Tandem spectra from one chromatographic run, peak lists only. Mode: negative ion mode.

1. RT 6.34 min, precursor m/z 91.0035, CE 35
major (30-100%): m/z 52.179; 59.167; 62.449; 62.451; 63.040; 68.317; 69.642; 69.801; 79.288; 83.728; 88.472

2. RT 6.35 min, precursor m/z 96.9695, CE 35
major (30-100%): m/z 78.959; 79.957

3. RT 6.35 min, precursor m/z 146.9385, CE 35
major (30-100%): m/z 61.988; 102.931
minor (0-10%): m/z 50.989; 63.039

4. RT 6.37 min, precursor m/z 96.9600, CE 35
major (30-100%): m/z 78.958; 79.957; 96.960

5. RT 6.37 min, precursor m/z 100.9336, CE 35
major (30-100%): m/z 50.333; 53.053; 55.420; 59.169; 59.898; 62.654; 64.205; 67.571; 74.145; 82.648; 86.343

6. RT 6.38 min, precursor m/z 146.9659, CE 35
major (30-100%): m/z 61.988
moderate (10-30%): m/z 102.931
minor (0-10%): m/z 99.008; 100.933; 102.948; 118.150

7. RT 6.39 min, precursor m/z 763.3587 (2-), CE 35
major (30-100%): m/z 128.035; 763.352
moderate (10-30%): m/z 131.082; 173.470; 198.124; 242.114; 284.135
minor (0-10%): m/z 57.757; 84.816; 88.716; 91.190; 101.175; 108.384; 110.420; 127.050; 146.071; 173.103; 173.461; 189.077; 248.463; 362.192; 380.205; 528.229; 531.623; 685.307; 943.261; 978.726; 1057.010

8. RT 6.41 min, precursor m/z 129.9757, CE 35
major (30-100%): m/z 61.988; 88.040
moderate (10-30%): m/z 50.950; 71.008; 79.876

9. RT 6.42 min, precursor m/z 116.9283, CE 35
major (30-100%): m/z 99.925; 116.928

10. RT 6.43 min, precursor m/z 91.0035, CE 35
major (30-100%): m/z 57.846; 68.605; 81.011

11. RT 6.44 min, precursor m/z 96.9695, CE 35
major (30-100%): m/z 78.958; 79.957

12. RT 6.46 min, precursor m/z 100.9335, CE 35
major (30-100%): m/z 51.126; 53.289; 81.929; 85.062; 89.394; 91.722; 99.395

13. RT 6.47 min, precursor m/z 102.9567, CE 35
major (30-100%): m/z 57.023; 60.959; 66.889; 76.084; 102.956

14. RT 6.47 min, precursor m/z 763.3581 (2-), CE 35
major (30-100%): m/z 128.035; 148.791; 763.353
moderate (10-30%): m/z 57.207; 66.489; 72.774; 93.123; 106.819; 112.529; 131.082; 148.765; 148.774; 148.782; 148.799; 148.808; 160.552; 173.103; 173.463; 173.471; 211.255; 223.423; 284.135; 432.105; 588.974; 659.316; 727.905; 1049.880; 1198.852

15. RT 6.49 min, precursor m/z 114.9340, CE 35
major (30-100%): m/z 97.931; 114.933
moderate (10-30%): m/z 70.219; 76.768; 83.331; 85.493; 110.107
minor (0-10%): m/z 55.199; 58.481; 100.322

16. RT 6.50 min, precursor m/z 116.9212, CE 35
major (30-100%): m/z 99.925
minor (0-10%): m/z 100.925

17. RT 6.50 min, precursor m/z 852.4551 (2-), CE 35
major (30-100%): m/z 172.108; 173.465; 421.255; 439.265; 852.451
moderate (10-30%): m/z 53.508; 53.896; 62.204; 79.627; 100.194; 116.071; 128.034; 166.086; 172.813; 204.368; 210.911; 279.990; 280.854; 320.962; 338.860; 375.155; 599.293; 601.294; 950.052; 960.384; 1362.128; 1478.870; 1505.064

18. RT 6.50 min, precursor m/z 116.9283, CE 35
major (30-100%): m/z 99.925; 116.928

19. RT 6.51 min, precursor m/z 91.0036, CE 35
major (30-100%): m/z 52.604; 54.693; 54.705; 54.714; 68.101; 83.631; 87.698

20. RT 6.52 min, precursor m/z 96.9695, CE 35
major (30-100%): m/z 78.959; 79.957

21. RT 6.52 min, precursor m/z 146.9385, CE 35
major (30-100%): m/z 61.988
moderate (10-30%): m/z 89.024; 102.931; 102.937
minor (0-10%): m/z 56.926; 64.006; 75.996; 87.105; 88.882

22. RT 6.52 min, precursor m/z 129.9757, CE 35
major (30-100%): m/z 61.988
moderate (10-30%): m/z 73.975; 88.040; 114.058

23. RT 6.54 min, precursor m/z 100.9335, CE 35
major (30-100%): m/z 80.099; 84.422

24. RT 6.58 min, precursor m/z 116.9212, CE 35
major (30-100%): m/z 99.925
minor (0-10%): m/z 100.925

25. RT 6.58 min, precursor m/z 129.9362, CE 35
major (30-100%): m/z 61.988
moderate (10-30%): m/z 88.040; 102.887
minor (0-10%): m/z 50.971; 74.913; 90.054

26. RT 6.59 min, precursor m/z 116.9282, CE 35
major (30-100%): m/z 99.925; 116.928
minor (0-10%): m/z 100.925

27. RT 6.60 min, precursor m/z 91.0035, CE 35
major (30-100%): m/z 51.454; 51.661; 52.246; 57.712; 59.784; 60.816; 67.673; 71.791; 75.066; 81.632; 82.254

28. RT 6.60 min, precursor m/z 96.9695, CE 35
major (30-100%): m/z 78.958; 79.957

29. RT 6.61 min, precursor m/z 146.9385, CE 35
major (30-100%): m/z 61.988
moderate (10-30%): m/z 102.931
minor (0-10%): m/z 56.937; 87.904; 89.024; 100.925; 100.933; 118.965

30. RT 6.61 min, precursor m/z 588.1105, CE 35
major (30-100%): m/z 150.041; 588.112
moderate (10-30%): m/z 78.959; 133.015; 211.000; 344.039
minor (0-10%): m/z 96.969; 111.019; 158.925; 172.072; 192.990; 207.088; 272.956; 323.027; 362.050; 424.005; 442.016; 528.220; 558.230

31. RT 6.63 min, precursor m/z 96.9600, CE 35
major (30-100%): m/z 78.958; 79.957; 96.959

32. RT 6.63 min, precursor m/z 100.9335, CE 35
major (30-100%): m/z 50.928; 50.956; 98.080

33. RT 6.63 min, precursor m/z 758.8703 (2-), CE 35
major (30-100%): m/z 128.035; 256.129; 758.866
moderate (10-30%): m/z 145.097; 212.139; 663.325
minor (0-10%): m/z 82.029; 84.317; 98.024; 112.040; 124.040; 127.051; 167.045; 167.082; 173.464; 173.473; 181.061; 184.072; 184.108; 185.056; 195.076; 534.758; 685.339; 712.843; 734.857; 736.852; 749.861

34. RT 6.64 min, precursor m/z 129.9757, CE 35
major (30-100%): m/z 61.988; 88.040
moderate (10-30%): m/z 97.931; 106.846
minor (0-10%): m/z 97.105

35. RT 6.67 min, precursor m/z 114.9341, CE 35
major (30-100%): m/z 97.931; 114.933
minor (0-10%): m/z 69.884; 77.074

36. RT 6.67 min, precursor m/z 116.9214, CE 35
major (30-100%): m/z 99.925
minor (0-10%): m/z 100.925

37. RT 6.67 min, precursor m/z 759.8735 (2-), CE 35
major (30-100%): m/z 128.035; 256.129; 759.868
moderate (10-30%): m/z 127.051; 145.097; 212.140; 663.827
minor (0-10%): m/z 98.024; 124.040; 129.038; 156.114; 167.045; 167.082; 173.467; 184.072; 184.108; 213.143; 257.133; 535.260; 635.318; 664.331; 686.338; 692.342; 713.845; 735.357; 735.854; 737.855; 750.863

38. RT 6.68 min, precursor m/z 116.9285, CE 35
major (30-100%): m/z 99.925; 116.928

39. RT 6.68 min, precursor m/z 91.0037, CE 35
major (30-100%): m/z 52.757; 54.704; 62.373; 63.507; 66.526; 72.502; 73.898; 83.076

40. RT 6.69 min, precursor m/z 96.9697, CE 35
major (30-100%): m/z 78.958; 79.957

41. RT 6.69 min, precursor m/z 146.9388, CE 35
major (30-100%): m/z 61.988; 102.931
minor (0-10%): m/z 100.933; 102.937; 102.948; 119.999; 125.115

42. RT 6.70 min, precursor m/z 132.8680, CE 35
major (30-100%): m/z 100.933; 115.920
moderate (10-30%): m/z 102.931; 132.867
minor (0-10%): m/z 50.952; 54.964; 72.032; 85.994; 95.002; 99.925

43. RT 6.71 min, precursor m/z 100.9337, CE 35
major (30-100%): m/z 53.191; 55.715; 57.254; 59.174; 64.297; 75.820; 82.466; 83.980

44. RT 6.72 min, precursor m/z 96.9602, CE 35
major (30-100%): m/z 78.958; 79.957; 96.959

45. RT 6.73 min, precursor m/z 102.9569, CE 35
major (30-100%): m/z 50.384; 52.831; 54.860; 62.101; 71.930; 85.825

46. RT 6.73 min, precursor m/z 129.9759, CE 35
major (30-100%): m/z 61.988
moderate (10-30%): m/z 88.040
minor (0-10%): m/z 61.928; 98.865

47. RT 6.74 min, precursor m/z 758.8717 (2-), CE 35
major (30-100%): m/z 128.035; 256.129; 758.866
moderate (10-30%): m/z 145.097; 173.471; 212.139; 663.326
minor (0-10%): m/z 84.317; 98.024; 113.071; 124.040; 127.051; 167.045; 167.081; 173.462; 184.072; 184.108; 185.092; 195.113; 534.758; 543.781; 634.815; 685.341; 691.838; 734.855; 736.853; 749.860

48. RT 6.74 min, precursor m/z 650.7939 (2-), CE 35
major (30-100%): m/z 650.788
moderate (10-30%): m/z 115.051; 128.035; 256.129; 641.783
minor (0-10%): m/z 72.309; 73.040; 96.009; 97.040; 113.071; 127.050; 145.061; 145.097; 173.470; 180.102; 181.097; 197.128; 212.139; 224.139; 225.087; 241.118; 277.166; 339.166; 568.748; 577.754; 632.779; 642.285; 798.331

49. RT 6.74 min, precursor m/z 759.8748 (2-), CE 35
major (30-100%): m/z 128.035; 256.129; 759.869
moderate (10-30%): m/z 145.098; 212.139; 663.830
minor (0-10%): m/z 82.029; 84.429; 114.055; 124.040; 127.050; 129.038; 141.066; 167.045; 167.082; 173.470; 184.072; 184.108; 213.143; 257.133; 535.261; 629.318; 664.328; 737.855; 750.861

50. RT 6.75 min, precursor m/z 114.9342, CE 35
major (30-100%): m/z 97.931; 114.933
minor (0-10%): m/z 52.621; 61.393; 62.695; 87.480; 103.362

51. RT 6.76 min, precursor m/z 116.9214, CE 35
major (30-100%): m/z 99.925
minor (0-10%): m/z 100.925

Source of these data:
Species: Homo sapiens
Instrument: Thermo Fusion Tribrid Orbitrap
Study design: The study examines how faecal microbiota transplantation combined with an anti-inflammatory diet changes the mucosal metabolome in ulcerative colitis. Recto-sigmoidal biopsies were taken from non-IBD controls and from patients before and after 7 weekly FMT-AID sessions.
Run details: treatment: before FMT-AID; material: colon biopsy; clinical group: ulcerative colitis; factor: Pre-FMT; sample source: Biopsy
Title: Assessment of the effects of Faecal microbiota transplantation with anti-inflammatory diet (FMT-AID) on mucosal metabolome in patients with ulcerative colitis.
